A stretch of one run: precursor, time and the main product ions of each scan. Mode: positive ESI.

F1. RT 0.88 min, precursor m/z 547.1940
232.156 2
233.079 20
234.077 4
336.995 3
337.106 100
338.106 23
339.083 3
339.107 3

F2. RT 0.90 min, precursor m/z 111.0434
95.825 7
111.046 100

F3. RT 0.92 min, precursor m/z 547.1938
233.082 16
337.002 4
337.105 100
338.048 4
338.109 27

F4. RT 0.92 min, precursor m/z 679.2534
243.101 5
337.107 71
338.104 17
338.241 2
339.118 4
365.135 100
366.138 28
367.112 4
367.142 5
640.993 2

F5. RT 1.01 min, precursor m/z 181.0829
83.016 66
97.969 35
105.033 100
135.117 65
139.081 66
141.958 20
159.963 47
175.982 37
177.986 52

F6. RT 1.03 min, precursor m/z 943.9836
353.930 100
373.234 59
417.909 64
428.923 67
430.010 73
562.877 55
734.680 66
735.404 63
799.203 64
942.444 56

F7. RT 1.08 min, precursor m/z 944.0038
233.060 57
325.079 100
337.102 83
365.136 55
527.194 58
533.947 51
665.364 65
680.961 60
750.007 47
941.416 62

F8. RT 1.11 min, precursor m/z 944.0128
149.056 19
320.011 23
338.110 11
365.009 13
365.122 10
450.031 14
481.952 22
487.849 18
725.107 13
943.999 100

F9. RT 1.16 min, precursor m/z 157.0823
93.066 8
97.068 12
115.034 10
141.054 9
157.085 100

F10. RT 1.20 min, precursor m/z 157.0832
97.063 12
116.970 4
129.057 4
139.083 5
139.106 4
157.083 100

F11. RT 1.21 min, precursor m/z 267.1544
132.093 50
197.024 54
201.869 100
214.041 71
242.992 79
249.123 70
249.145 73
263.048 76

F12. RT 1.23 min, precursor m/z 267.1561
81.071 100
98.985 86
132.104 60
182.051 58
211.095 70
211.987 47
224.031 42
233.206 65
249.189 74

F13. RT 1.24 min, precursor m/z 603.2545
213.030 11
261.118 23
337.071 12
337.102 17
339.215 17
363.106 10
365.071 18
365.131 100
366.138 18
545.972 11

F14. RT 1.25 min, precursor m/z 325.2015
105.036 18
123.082 24
137.012 18
171.007 18
193.042 18
214.990 20
247.244 18
265.256 18
275.043 28
325.199 100

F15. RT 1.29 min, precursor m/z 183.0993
88.938 10
137.094 9
159.897 7
159.969 14
165.073 2
167.077 17
177.033 8
177.979 6
183.099 100

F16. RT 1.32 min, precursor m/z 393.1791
149.027 18
160.989 20
162.999 13
171.119 14
183.104 25
233.071 100
234.077 32
242.978 15
261.105 12
359.240 13

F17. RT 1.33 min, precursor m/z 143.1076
101.058 11
107.084 10
114.959 9
121.973 9
124.942 7
125.045 8
125.095 35
126.093 8
131.970 7
143.104 100

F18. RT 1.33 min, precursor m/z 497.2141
261.086 9
261.110 14
262.113 4
323.003 3
337.101 100
338.020 4
338.040 3
338.105 41
339.112 6
365.137 7

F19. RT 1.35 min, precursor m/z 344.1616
105.033 22
160.983 3
163.075 100
164.072 6
183.044 5
183.097 50
184.080 4
184.103 5
239.014 3
289.112 3

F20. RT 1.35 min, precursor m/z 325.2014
145.021 5
152.065 20
183.076 12
197.009 8
207.027 20
248.234 15
267.153 14
267.272 14
307.053 16
325.198 100

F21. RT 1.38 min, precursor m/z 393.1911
99.042 7
105.039 5
150.032 6
183.101 14
233.075 100
234.081 21
235.099 7
237.077 4
253.053 5
279.056 5

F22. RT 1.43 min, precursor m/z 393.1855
148.994 5
183.093 18
187.082 7
233.074 100
234.080 23
235.071 4
239.124 7
261.090 8
329.132 6
369.167 5

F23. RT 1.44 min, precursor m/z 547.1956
233.047 3
233.079 13
234.089 4
261.114 4
336.982 3
337.008 5
337.043 15
337.103 100
338.019 3
338.106 20

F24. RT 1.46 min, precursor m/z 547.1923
160.990 2
233.074 12
234.079 3
337.103 100
338.108 21
407.054 3

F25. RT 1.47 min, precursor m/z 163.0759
105.040 100

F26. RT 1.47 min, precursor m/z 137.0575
98.993 12
137.059 100

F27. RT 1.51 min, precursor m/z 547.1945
233.077 12
234.079 2
337.026 3
337.105 100
338.049 3
338.105 14
339.108 2

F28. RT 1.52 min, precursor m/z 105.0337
105.033 100
105.076 12

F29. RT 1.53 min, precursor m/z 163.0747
90.944 5
105.032 26
127.079 5
139.980 8
163.073 100

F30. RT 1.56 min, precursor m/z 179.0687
133.039 21
179.067 100

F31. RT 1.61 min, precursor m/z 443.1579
179.059 4
232.930 5
233.079 100
234.079 19
249.030 4
303.090 4
337.115 3
342.078 4
359.063 5
364.137 5

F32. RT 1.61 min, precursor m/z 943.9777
233.068 95
269.097 53
323.083 100
337.111 73
366.134 63
550.071 65
564.131 65
566.965 58
625.443 87
631.150 82

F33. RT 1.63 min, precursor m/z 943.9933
186.948 11
480.962 20
505.138 13
608.059 13
657.913 15
692.779 11
692.861 11
717.727 16
942.000 11
943.982 100

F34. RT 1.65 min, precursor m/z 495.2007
214.996 5
219.215 5
261.126 5
302.996 5
309.157 4
337.056 19
337.102 100
338.100 23
340.113 6
365.137 5

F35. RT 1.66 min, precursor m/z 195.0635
107.049 44
177.089 26
195.062 100

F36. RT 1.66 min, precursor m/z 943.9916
233.087 4
423.949 2
492.958 11
635.155 3
699.017 7
708.358 2
789.913 4
935.760 6
943.985 100

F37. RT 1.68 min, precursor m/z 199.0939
85.020 29
89.051 31
95.049 20
105.038 24
111.084 22
167.031 18
180.931 16
181.084 22
181.127 27
199.094 100

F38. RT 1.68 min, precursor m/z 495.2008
333.056 9
337.103 100
337.157 8
338.052 7
338.104 32
349.092 8
365.135 14
470.086 9
473.199 7
493.280 10

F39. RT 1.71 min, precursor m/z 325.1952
101.062 27
195.063 48
205.036 26
215.013 23
225.091 31
233.084 22
260.987 25
283.252 29
323.140 27
325.197 100

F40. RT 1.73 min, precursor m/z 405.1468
163.074 13
194.086 11
195.107 12
225.034 13
233.077 100
261.100 20
304.057 14
325.032 12
341.024 17
343.146 13

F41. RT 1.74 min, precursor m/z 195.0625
111.036 4
169.054 4
195.059 100

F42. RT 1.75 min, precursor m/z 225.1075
123.033 5
135.089 12
149.067 18
163.076 23
193.973 13
202.102 14
207.126 9
209.157 13
225.111 100

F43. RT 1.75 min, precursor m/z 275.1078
105.035 12
201.079 11
217.089 9
217.115 12
247.044 9
256.154 11
259.075 12
259.120 9
269.047 15
275.112 100

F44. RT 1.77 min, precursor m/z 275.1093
163.112 8
188.069 8
231.029 6
250.945 7
252.047 8
252.103 7
257.007 6
257.121 6
273.120 7
275.108 100

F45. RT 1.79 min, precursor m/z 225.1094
133.013 5
143.097 6
148.113 5
166.086 5
169.086 7
189.120 8
203.004 6
209.159 5
214.923 5
225.111 100

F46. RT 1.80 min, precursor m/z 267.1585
149.061 19
163.058 16
192.133 12
230.017 15
250.121 22
251.071 20
259.066 15
265.229 16
265.259 25
267.160 100

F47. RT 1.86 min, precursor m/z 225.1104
183.082 7
207.060 12
207.099 13
225.108 100

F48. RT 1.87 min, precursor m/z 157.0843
98.078 6
113.952 15
139.064 13
141.101 14
157.081 100

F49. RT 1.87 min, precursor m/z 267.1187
149.071 21
158.006 27
169.052 19
180.984 22
181.155 21
207.125 20
208.949 20
248.082 20
249.141 14
267.121 100

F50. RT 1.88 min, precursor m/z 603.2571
230.891 9
257.042 8
261.109 32
271.190 9
337.115 16
365.081 11
365.139 100
366.093 10
366.142 22
427.118 11

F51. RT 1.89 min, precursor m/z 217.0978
105.034 18
144.077 31
160.995 17
183.103 37
184.106 20
197.011 39
201.116 33
207.056 17
215.022 30
217.101 100

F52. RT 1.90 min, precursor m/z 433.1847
181.045 6
182.041 4
223.099 17
224.100 5
225.110 14
226.110 5
233.078 100
234.078 15
245.041 4
262.107 3

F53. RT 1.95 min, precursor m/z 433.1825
193.084 3
221.067 5
223.094 15
225.110 6
233.008 4
233.077 100
234.048 6
234.085 15
261.105 4
431.101 3

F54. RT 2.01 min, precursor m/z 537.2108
233.090 4
263.084 4
303.086 13
325.206 6
328.153 3
337.103 100
338.108 20
339.109 5
365.137 5
383.100 3

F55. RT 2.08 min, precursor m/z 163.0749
105.036 46
163.074 100

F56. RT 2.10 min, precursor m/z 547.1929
233.053 4
233.078 14
234.081 3
337.033 5
337.103 100
338.111 24
339.105 3
383.141 2

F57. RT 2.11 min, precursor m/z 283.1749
89.057 46
93.070 32
107.073 54
107.094 37
133.087 79
215.026 36
247.222 36
265.120 46
265.249 100
267.066 41

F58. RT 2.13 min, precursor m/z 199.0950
105.037 47
121.107 34
139.080 31
153.994 21
158.003 22
164.001 27
169.123 20
181.046 28
181.090 53
199.092 100

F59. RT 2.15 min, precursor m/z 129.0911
83.087 22
93.071 12
111.073 40
112.069 11
129.093 100

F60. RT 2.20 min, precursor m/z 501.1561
149.009 3
245.078 3
261.110 13
283.155 3
291.180 3
297.106 3
365.150 3
366.138 4
399.034 3
501.151 100

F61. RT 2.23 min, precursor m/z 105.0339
86.954 11
105.036 100

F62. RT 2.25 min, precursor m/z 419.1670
187.101 11
209.071 46
210.076 19
211.097 9
221.081 20
231.062 14
233.077 100
234.078 16
391.165 11
401.128 10

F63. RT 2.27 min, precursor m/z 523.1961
245.931 8
252.135 8
261.105 9
290.098 7
305.106 8
336.960 9
337.102 100
338.109 38
365.113 10
366.149 11

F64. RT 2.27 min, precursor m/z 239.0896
105.034 43
163.055 47
163.077 95
164.079 15
179.160 12
181.085 19
195.113 11
203.071 11
217.037 12
239.088 100

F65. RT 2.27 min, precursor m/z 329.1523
89.057 12
107.049 12
133.087 30
149.096 17
165.091 11
177.109 39
195.123 9
301.093 12
327.129 17
327.197 100

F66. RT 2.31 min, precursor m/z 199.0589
95.049 17
123.047 27
140.049 48
155.035 13
155.069 61
167.027 17
173.085 14
181.051 22
181.084 17
199.063 100

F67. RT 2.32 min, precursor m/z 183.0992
113.963 9
135.085 10
137.138 14
159.947 4
165.092 60
174.008 6
177.953 8
181.049 24
183.098 100

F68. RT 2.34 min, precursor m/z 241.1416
99.081 9
125.102 13
140.070 9
163.074 12
165.093 7
183.154 8
223.097 8
223.126 11
224.140 7
241.140 100

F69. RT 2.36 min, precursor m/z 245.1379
112.974 22
179.112 26
182.143 21
191.099 36
193.125 37
209.114 33
209.155 23
211.132 39
227.126 36
245.141 100

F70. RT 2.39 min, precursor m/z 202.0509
101.058 25
105.036 28
118.058 23
123.084 43
137.085 21
166.124 21
167.102 21
178.997 21
187.099 36
202.050 100

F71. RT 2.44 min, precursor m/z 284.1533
105.032 29
113.099 14
153.132 25
247.242 16
265.145 40
265.246 30
267.128 16
267.161 19
282.084 14
284.157 100

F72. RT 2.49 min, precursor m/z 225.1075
109.106 7
123.072 10
141.959 7
143.115 11
162.111 9
168.078 7
189.099 17
207.096 7
207.137 14
225.106 100

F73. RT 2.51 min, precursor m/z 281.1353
153.123 4
187.114 4
209.090 6
247.161 4
247.246 4
263.248 5
265.138 17
265.253 6
279.086 6
281.136 100

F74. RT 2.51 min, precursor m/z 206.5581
105.035 77
109.066 73
111.083 99
121.072 100
160.978 85
161.135 77
163.108 71
187.131 94
197.018 91
205.026 82

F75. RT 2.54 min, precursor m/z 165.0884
105.035 88
106.038 100
107.056 57
141.980 72

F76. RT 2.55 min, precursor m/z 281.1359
95.046 9
109.060 9
178.124 8
187.102 8
247.142 10
263.083 13
265.144 17
265.253 14
279.086 7
281.135 100

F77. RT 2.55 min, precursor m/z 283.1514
163.120 5
182.174 5
185.149 9
209.178 5
247.240 4
265.107 5
265.138 18
265.253 6
281.134 6
283.150 100

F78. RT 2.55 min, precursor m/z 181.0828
95.089 13
110.035 10
123.084 9
125.091 7
137.042 7
137.060 7
159.971 11
163.102 8
177.978 8
181.084 100

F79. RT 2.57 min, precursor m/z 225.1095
105.031 17
169.092 10
179.003 11
181.053 12
183.069 12
206.080 10
207.076 14
207.107 10
208.095 12
225.109 100

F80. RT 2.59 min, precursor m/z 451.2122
97.058 9
123.042 9
173.066 8
233.083 19
239.083 9
239.125 12
269.064 9
271.090 8
393.214 18
451.209 100

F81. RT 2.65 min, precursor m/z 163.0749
105.034 100

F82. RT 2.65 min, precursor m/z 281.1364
209.071 7
215.023 6
223.085 10
243.168 7
245.156 6
253.123 7
257.027 6
257.068 6
265.141 13
281.136 100

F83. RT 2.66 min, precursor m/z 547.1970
233.080 11
277.112 2
279.112 3
307.112 4
337.050 10
337.105 100
338.106 18
366.148 3
481.278 3
545.137 3

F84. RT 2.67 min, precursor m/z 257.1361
97.069 8
155.104 11
157.103 8
163.077 28
193.114 10
194.049 9
198.937 8
199.166 10
239.131 14
257.135 100

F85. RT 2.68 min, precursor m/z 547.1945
233.052 6
233.084 15
234.082 3
299.162 2
307.149 4
337.105 100
338.107 14
339.115 3
365.130 11
545.306 3

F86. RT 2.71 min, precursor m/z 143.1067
97.102 60
125.077 19
125.096 90
126.106 14
143.105 100

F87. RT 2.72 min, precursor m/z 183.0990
89.942 49
98.978 41
105.072 37
107.077 42
123.090 52
142.948 49
147.081 44
162.058 77
165.087 100
171.069 66

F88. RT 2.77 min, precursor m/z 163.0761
102.068 24
105.035 100
106.037 17
130.062 39

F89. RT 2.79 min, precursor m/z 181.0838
109.035 12
116.003 5
121.106 8
149.017 7
159.978 7
165.076 6
181.083 100

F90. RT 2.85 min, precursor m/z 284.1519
113.030 33
123.043 74
167.145 62
207.094 46
215.022 42
225.113 79
247.239 55
265.123 37
265.148 66
284.152 100

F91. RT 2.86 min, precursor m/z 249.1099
141.075 4
161.055 3
183.040 3
187.065 6
189.050 3
204.073 4
221.123 3
230.114 3
231.053 3
249.109 100

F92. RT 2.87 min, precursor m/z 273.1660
191.105 4
193.048 7
196.023 5
209.113 4
212.098 4
233.049 4
255.118 4
255.138 4
257.130 5
273.166 100

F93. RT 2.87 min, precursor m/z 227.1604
99.043 58
105.028 28
110.106 22
125.097 34
149.058 100
209.120 50
209.157 68
210.156 23
211.096 66
212.981 21

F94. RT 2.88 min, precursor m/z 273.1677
91.053 4
131.043 4
149.026 4
149.059 5
151.111 4
159.022 4
169.081 4
255.093 5
255.120 4
273.167 100

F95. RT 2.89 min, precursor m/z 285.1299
121.066 9
123.049 7
135.087 9
178.998 7
181.075 10
249.099 8
266.144 7
267.108 7
283.152 24
285.132 100

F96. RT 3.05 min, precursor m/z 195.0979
81.029 7
95.083 9
99.032 9
101.022 5
107.086 6
121.099 8
181.026 7
195.096 100

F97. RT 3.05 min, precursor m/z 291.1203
147.083 43
183.101 34
183.121 31
198.055 46
208.050 34
210.074 30
213.011 31
257.113 29
285.050 28
289.098 100

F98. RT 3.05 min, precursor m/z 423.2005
165.096 22
167.068 100
221.106 22
227.090 22
233.104 23
261.107 69
355.147 24
387.177 23
421.183 34
423.195 52

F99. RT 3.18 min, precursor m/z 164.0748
100.998 19
105.034 100
107.068 61
131.005 38
164.075 50

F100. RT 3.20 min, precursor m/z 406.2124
133.086 60
151.067 53
160.059 53
163.082 53
183.111 48
233.080 80
243.127 52
270.132 52
389.169 56
406.218 100

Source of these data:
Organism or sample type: Homo sapiens
MS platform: maXis
Study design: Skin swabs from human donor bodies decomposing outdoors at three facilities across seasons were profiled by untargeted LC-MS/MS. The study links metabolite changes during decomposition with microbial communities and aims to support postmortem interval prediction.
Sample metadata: treatment: decomposition of donor body outdoors; extract: 80% methanol; material: skin swab; method: reverse phase C18, positive ESI, maXis II; clinical group: deceased
Study: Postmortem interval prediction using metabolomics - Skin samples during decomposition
